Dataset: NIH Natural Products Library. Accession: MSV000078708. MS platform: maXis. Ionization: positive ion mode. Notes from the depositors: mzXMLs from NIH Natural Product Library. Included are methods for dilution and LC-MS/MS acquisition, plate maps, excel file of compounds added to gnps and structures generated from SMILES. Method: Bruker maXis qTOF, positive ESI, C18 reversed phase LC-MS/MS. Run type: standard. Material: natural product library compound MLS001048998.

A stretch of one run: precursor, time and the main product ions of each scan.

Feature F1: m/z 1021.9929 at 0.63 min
<pre>
{100.8893, 4};
{584.6411, 4};
{634.8271, 21};
{683.0579, 20};
{733.7225, 28};
{737.6092, 25};
{872.5349, 19};
{938.6025, 13};
{943.9824, 100};
{944.0572, 37};
{944.9963, 13};
{946.0150, 33};
{1016.6849, 17}
</pre>

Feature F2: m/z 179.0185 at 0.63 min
<pre>
{101.0043, 100};
{102.0180, 39};
{107.9951, 46};
{115.9998, 30}
</pre>

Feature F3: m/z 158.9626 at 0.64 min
<pre>
{106.9984, 45};
{116.0063, 100};
{118.9378, 37};
{134.9382, 41}
</pre>

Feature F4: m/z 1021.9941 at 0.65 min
<pre>
{265.7485, 5};
{491.8792, 28};
{535.3418, 19};
{607.0266, 26};
{613.8370, 30};
{618.8175, 25};
{628.1404, 26};
{651.0515, 24};
{657.0679, 23};
{696.6752, 41};
{761.6008, 48};
{943.9711, 100};
{943.9952, 69};
{945.0023, 27};
{950.0516, 16};
{960.2930, 41};
{960.4287, 20};
{1021.9908, 13}
</pre>

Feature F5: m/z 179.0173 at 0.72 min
<pre>
{101.0035, 100};
{133.9802, 48};
{135.9433, 30};
{141.9867, 44};
{169.0471, 41}
</pre>

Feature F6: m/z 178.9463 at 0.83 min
<pre>
{101.0013, 100};
{106.9614, 41};
{108.9943, 17};
{133.9805, 50};
{134.9151, 28};
{146.0352, 38};
{152.9507, 35};
{168.9516, 34}
</pre>

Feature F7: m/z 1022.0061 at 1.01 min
<pre>
{100.9672, 27};
{107.9681, 29};
{187.0581, 41};
{203.0602, 31};
{438.2128, 15};
{439.9936, 12};
{557.7203, 21};
{608.7043, 23};
{610.2176, 39};
{611.7820, 37};
{663.6906, 35};
{703.2408, 39};
{714.2191, 37};
{719.1316, 22};
{743.6316, 28};
{795.6246, 19};
{832.9006, 28};
{943.9885, 100};
{944.9943, 23};
{949.5970, 20}
</pre>

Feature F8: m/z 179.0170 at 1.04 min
<pre>
{96.3808, 41};
{101.0044, 100};
{102.0099, 44};
{158.9728, 43}
</pre>

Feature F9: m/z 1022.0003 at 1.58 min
<pre>
{101.0071, 52};
{388.3491, 5};
{508.8081, 22};
{564.7355, 31};
{656.6943, 28};
{678.8757, 33};
{802.6903, 33};
{943.9782, 100};
{944.6776, 29};
{945.0007, 41};
{948.2288, 40}
</pre>

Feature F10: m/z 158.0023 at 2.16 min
<pre>
{98.9357, 72};
{101.0052, 96};
{115.9805, 96};
{128.9465, 98};
{133.0696, 100}
</pre>

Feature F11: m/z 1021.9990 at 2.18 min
<pre>
{100.9952, 57};
{249.9008, 6};
{393.8778, 33};
{594.8777, 53};
{686.2342, 29};
{690.8299, 27};
{758.6537, 22};
{891.9595, 41};
{943.9495, 100};
{944.0107, 38};
{944.0977, 28};
{944.9753, 33};
{948.2361, 12}
</pre>

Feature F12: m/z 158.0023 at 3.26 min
<pre>
{106.9922, 100};
{112.9293, 96};
{144.9788, 87}
</pre>
